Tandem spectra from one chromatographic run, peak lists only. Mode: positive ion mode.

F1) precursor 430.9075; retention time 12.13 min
Peak m/z	RelativeIntensity
122.0958	6
129.9915	7
149.0314	5
158.9627	33
165.0434	6
198.8578	5
226.9532	100
227.9564	7
242.1469	5
261.1310	6
294.9429	5
316.1084	5
343.1792	6
415.2696	6
429.2197	12
429.2859	10
429.3199	12
429.3752	5

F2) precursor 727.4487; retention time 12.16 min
Peak m/z	RelativeIntensity
103.0223	7
129.9892	5
158.9608	5
164.9258	7
200.1256	7
249.9169	7
320.1446	5
376.0135	6
539.8511	6
613.4100	6
656.4125	7
657.3501	7
659.3677	6
685.4349	31
686.4301	11
724.5434	7
725.3725	6
727.4591	100

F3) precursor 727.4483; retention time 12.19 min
Peak m/z	RelativeIntensity
141.0906	7
153.0528	6
222.1466	6
226.9519	13
320.8539	5
362.9230	9
394.0594	6
469.9231	7
559.3593	6
590.4033	7
596.9014	6
640.9224	6
657.3746	7
685.4368	62
686.4368	27
687.4336	7
688.4385	5
727.4582	100

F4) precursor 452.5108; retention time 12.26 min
Peak m/z	RelativeIntensity
127.1502	31
145.0781	39
158.9664	31
171.0573	35
187.0513	39
259.2913	30
300.3265	39
317.2134	30
352.1485	36
379.1479	38
394.2092	30
395.2017	34
410.4403	34
413.2677	45
419.2492	32
449.2007	39
449.2702	45
450.2391	100

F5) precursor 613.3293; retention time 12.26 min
Peak m/z	RelativeIntensity
158.9614	59
226.9536	65
230.9230	48
252.8927	52
275.0843	60
283.3150	46
299.1618	55
332.2036	55
345.2100	46
346.9539	46
359.2240	44
448.8972	48
537.4261	49
549.3027	44
569.4774	49
610.6458	100
610.7018	69
611.3955	48

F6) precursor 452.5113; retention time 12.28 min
Peak m/z	RelativeIntensity
164.9337	58
166.0474	64
216.9194	48
217.8984	45
226.9471	45
240.2709	58
279.2031	51
282.3145	59
317.1393	49
336.9001	48
382.1831	60
385.2240	50
393.2184	82
419.2478	100
421.2201	51
450.2020	84
450.2410	60
450.2816	49

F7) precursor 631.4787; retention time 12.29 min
Peak m/z	RelativeIntensity
133.1006	10
158.9622	33
163.1137	10
165.0155	11
226.9532	100
294.9447	8
335.2581	8
362.9266	53
377.3195	9
380.3333	8
430.9150	40
456.2608	8
469.9189	8
498.9084	20
508.2671	9
595.5018	12
627.9387	11
628.3789	14

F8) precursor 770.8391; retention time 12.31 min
Peak m/z	RelativeIntensity
158.9625	26
226.9513	100
227.9536	12
316.8810	8
336.1994	7
362.9236	29
388.7403	11
401.9295	8
430.9110	19
498.9035	33
500.8152	7
566.8894	13
628.1488	7
631.4904	7
634.8734	21
702.8758	8
767.5361	12
768.5295	12

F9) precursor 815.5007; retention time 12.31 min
Peak m/z	RelativeIntensity
158.9599	16
207.1467	10
226.9541	27
344.2278	10
362.9295	17
455.3138	14
494.3069	13
498.9107	13
549.3489	10
604.9131	10
619.4695	12
634.2191	10
645.4154	10
668.4672	15
679.4755	11
757.4656	10
783.2548	11
815.5124	100

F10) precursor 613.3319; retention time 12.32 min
Peak m/z	RelativeIntensity
226.9445	32
261.0994	33
281.2524	33
283.3190	35
284.3237	35
315.0682	100
333.0667	60
355.0723	37
406.9528	33
430.9301	36
606.3776	38
610.1819	40
610.3727	49
610.5273	38
611.3885	60
611.4350	56
611.4731	34
611.5266	40

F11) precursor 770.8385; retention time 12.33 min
Peak m/z	RelativeIntensity
158.9631	40
189.0914	10
200.9459	8
226.9517	100
294.9382	12
362.9274	25
420.2401	8
430.9146	40
435.2310	9
486.9923	9
498.9024	46
499.9108	9
566.8917	19
631.4962	9
634.8745	17
701.3867	10
765.0535	9
770.8438	11

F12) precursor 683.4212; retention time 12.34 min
Peak m/z	RelativeIntensity
184.0962	40
189.0165	35
219.0633	30
226.9545	51
304.8934	34
371.1743	34
460.2912	34
497.9901	39
502.4638	39
522.6021	30
533.8612	35
613.3384	100
614.3531	32
618.3744	31
651.3947	32
656.9280	39
681.4106	34
681.5362	33

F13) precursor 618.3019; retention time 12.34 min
Peak m/z	RelativeIntensity
191.1451	12
315.0570	100
316.0616	28
317.0534	50
333.0662	39
334.0681	19
335.0633	27
430.9096	14
492.5424	14
505.2042	13
521.2228	77
522.2250	30
523.2224	36
524.2270	27
564.2795	12
577.2896	50
578.2876	31
579.2842	48

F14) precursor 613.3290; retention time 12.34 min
Peak m/z	RelativeIntensity
162.0731	42
186.0158	35
193.0851	36
228.9585	35
255.2914	33
283.2516	34
284.3228	33
315.0541	100
333.0680	43
474.9455	35
481.2731	40
570.5322	37
577.2864	49
609.3455	43
609.6796	47
610.4203	63
610.6414	47
611.3823	35

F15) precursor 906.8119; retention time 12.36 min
Peak m/z	RelativeIntensity
226.9520	100
265.9644	13
294.9358	13
362.9264	41
430.9116	56
430.9852	16
440.2736	9
498.9025	18
578.7194	10
624.7652	10
634.8796	16
702.8618	26
770.8452	25
804.8358	9
838.8193	16
839.8583	10
903.5679	28
904.5690	17

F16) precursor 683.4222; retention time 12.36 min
Peak m/z	RelativeIntensity
158.9659	43
165.0562	38
191.9307	33
226.9548	100
250.1215	35
252.1685	36
297.2750	37
321.8705	32
362.9282	38
362.9720	45
391.2157	34
401.2387	41
466.3056	34
469.9149	32
613.3565	76
614.3345	37
625.7605	34
681.4175	49

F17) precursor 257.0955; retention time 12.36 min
Peak m/z	RelativeIntensity
120.9877	78
187.0595	74
190.9064	78
213.0137	56
226.1482	64
240.1627	58
254.9829	100
255.1801	68

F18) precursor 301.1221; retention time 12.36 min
Peak m/z	RelativeIntensity
223.1442	7
231.0894	9
243.1701	10
283.1844	8
299.1137	7
299.1450	7
299.2205	9
299.3409	8
301.1251	100

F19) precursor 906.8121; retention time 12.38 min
Peak m/z	RelativeIntensity
226.9529	100
233.1666	6
265.9582	8
276.8533	7
362.9263	16
363.9299	11
430.9129	16
431.9072	8
498.9033	18
522.6002	11
566.8854	9
634.8784	31
702.8645	20
703.8575	9
770.8540	34
856.1641	7
903.5665	19
904.5722	18

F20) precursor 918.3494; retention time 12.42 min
Peak m/z	RelativeIntensity
158.9614	34
226.9491	100
260.1831	24
339.1428	18
362.9229	32
378.9020	29
401.2905	24
442.3006	19
446.2699	21
469.9158	20
506.2494	22
576.9969	24
606.4134	22
787.8597	18
837.9120	18
847.3870	23
853.5839	19
918.3434	20

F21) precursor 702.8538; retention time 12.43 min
Peak m/z	RelativeIntensity
158.9656	17
226.9521	72
265.9616	5
294.9379	10
362.9258	25
401.9348	6
430.9127	100
431.9167	14
432.9228	7
474.3083	4
498.9065	14
500.9186	6
566.8870	19
569.3191	6
634.8698	4
639.4225	4
699.4958	4
700.7423	8

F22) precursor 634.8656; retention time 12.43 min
Peak m/z	RelativeIntensity
147.0869	9
158.9638	54
226.9519	100
227.9734	11
246.1339	11
253.8847	10
256.9593	9
294.9380	25
362.9281	83
363.9291	11
364.9416	15
430.9154	92
498.9066	25
569.3179	19
598.4050	11
631.4976	18
631.5699	11
632.4792	18

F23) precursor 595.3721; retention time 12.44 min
Peak m/z	RelativeIntensity
127.0360	14
158.9867	11
226.9513	30
230.9203	9
243.1238	11
256.9702	10
269.3023	9
292.9604	10
322.3067	9
388.8616	11
523.2824	9
525.2923	17
550.5925	11
579.2994	9
591.6373	9
593.3011	11
593.3536	12
595.3800	100

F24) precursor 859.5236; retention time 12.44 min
Peak m/z	RelativeIntensity
158.9666	39
226.9509	100
280.1751	23
302.1750	30
326.8857	23
362.9244	42
377.1147	24
420.1465	26
430.9155	34
441.2936	22
466.5376	49
585.4493	30
787.8638	22
832.5118	27
855.6649	38
856.3596	46
856.5875	24
856.6669	34

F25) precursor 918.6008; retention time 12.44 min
Peak m/z	RelativeIntensity
158.9602	42
226.9519	100
227.9508	24
243.0152	23
247.1999	24
268.9660	24
362.9310	38
405.1797	23
498.9060	23
545.3038	24
611.4357	26
645.9206	24
702.8406	33
787.8190	28
876.6865	25
881.5905	25
914.5743	26
915.9034	29

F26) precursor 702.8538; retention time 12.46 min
Peak m/z	RelativeIntensity
158.9632	16
223.8109	4
226.9524	66
277.8346	4
294.9806	4
362.9284	27
401.9374	5
403.9547	4
424.2688	3
430.9134	100
431.9140	8
498.9015	32
499.9051	8
566.8880	16
634.8757	9
692.7239	4
699.3948	4
699.4528	4

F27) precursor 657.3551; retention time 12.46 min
Peak m/z	RelativeIntensity
201.9545	50
207.1035	45
209.0155	39
209.0561	39
226.9535	100
227.9568	48
273.1734	44
336.9768	42
385.2358	43
403.1910	41
426.9500	58
430.9131	66
434.0030	43
454.8845	39
456.8520	42
459.9712	49
654.5778	43
655.3976	53

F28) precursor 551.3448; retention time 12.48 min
Peak m/z	RelativeIntensity
59.9191	9
142.0613	11
184.2229	12
226.9496	11
265.9579	19
282.3103	9
284.3207	10
299.3466	10
308.2961	10
394.2089	9
464.5260	11
481.2673	37
482.2594	21
532.5507	12
548.3487	11
548.5771	17
549.8109	9
551.3513	100

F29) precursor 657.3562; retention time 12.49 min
Peak m/z	RelativeIntensity
122.0972	19
184.8913	7
226.9501	14
242.9289	7
250.8867	7
385.2429	7
413.3321	7
456.8298	8
485.2934	8
507.2839	8
588.5612	7
613.4046	9
627.4139	8
642.9434	9
654.3383	8
654.4299	13
655.4009	10
657.3656	100

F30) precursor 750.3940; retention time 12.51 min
Peak m/z	RelativeIntensity
219.1369	4
226.9483	12
320.8681	5
488.3196	4
504.3381	4
576.8729	5
653.3053	5
693.3452	12
695.3486	6
709.3802	100
710.3831	48
711.3799	37
712.3785	28
713.3912	7
746.8475	19
747.8443	8
748.8610	5
750.3998	5

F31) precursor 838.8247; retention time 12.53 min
Peak m/z	RelativeIntensity
158.9631	31
226.9487	100
252.8667	9
265.9547	9
281.8485	8
320.8593	10
362.9201	40
430.9074	48
431.9089	12
498.8912	26
566.8808	83
605.8931	10
629.4253	8
634.8655	37
702.8438	38
703.8558	15
770.8496	16
838.8272	12

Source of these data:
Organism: Cyanobacteria
Mass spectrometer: maXis
Study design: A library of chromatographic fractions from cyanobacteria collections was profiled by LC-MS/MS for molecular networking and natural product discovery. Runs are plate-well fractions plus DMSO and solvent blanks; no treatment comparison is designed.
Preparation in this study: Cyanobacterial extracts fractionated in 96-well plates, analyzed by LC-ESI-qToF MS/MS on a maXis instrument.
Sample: method: LC-ESI-qToF MS/MS, maXis
Project: Cyanobacteria
Repository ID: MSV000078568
